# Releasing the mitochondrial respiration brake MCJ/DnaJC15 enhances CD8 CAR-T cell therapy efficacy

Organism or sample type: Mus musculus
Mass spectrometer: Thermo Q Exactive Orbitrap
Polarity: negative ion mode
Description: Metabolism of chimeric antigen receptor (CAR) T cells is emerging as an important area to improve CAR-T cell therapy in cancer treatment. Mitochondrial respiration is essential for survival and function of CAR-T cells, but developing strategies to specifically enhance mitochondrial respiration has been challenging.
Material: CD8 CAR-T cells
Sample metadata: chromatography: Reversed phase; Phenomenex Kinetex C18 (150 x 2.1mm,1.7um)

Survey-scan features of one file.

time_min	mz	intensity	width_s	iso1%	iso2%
3.75	231.087	1.8e5	3	-	-
3.75	697.357	1.7e5	1	-	-
3.75	788.546	1.6e5	1	34	-
3.75	124.007	1.6e5	2	-	-
3.75	760.514	1.5e5	2	-	-
3.75	131.035	1.4e5	4	-	-
3.75	700.530	1.4e5	2	-	-
3.75	131.071	1.4e5	5	-	-
3.75	804.519	1.3e5	3	-	-
3.75	200.986	1.3e5	3	-	-
3.75	184.098	1.3e5	1	-	-
3.75	761.517	1.2e5	2	-	-
3.75	716.524	1.2e5	3	-	-
3.75	243.124	1.2e5	4	-	-
3.75	181.014	1.1e5	2	-	-
3.75	199.098	1.1e5	6	-	-
3.75	909.549	1.0e5	5	-	-
3.75	217.072	1.0e5	4	-	-
3.75	145.087	9.1e4	5	-	-
3.75	123.984	9.1e4	3	-	-
3.75	614.346	8.6e4	4	-	-
3.75	155.002	8.4e4	5	-	-
3.75	147.066	8.0e4	4	-	-
3.75	615.349	7.8e4	2	-	-
3.75	753.383	7.6e4	1	-	-
3.75	334.070	7.4e4	3	-	-
3.75	452.278	7.3e4	6	-	-
3.75	133.051	7.3e4	4	-	-
3.75	588.330	6.8e4	3	-	-
3.75	760.492	6.7e4	2	-	-
3.75	528.310	6.2e4	2	-	-
3.75	688.581	5.7e4	3	-	-
3.75	301.166	5.4e4	3	-	-
3.75	301.129	5.2e4	4	-	-
3.76	121.030	5.0e5	2	-	-
3.76	844.607	2.9e5	4	46	-
3.76	117.019	2.3e5	3	-	-
3.76	578.347	1.7e5	5	-	-
3.76	792.533	1.7e5	2	-	-
3.76	766.539	1.6e5	3	-	-
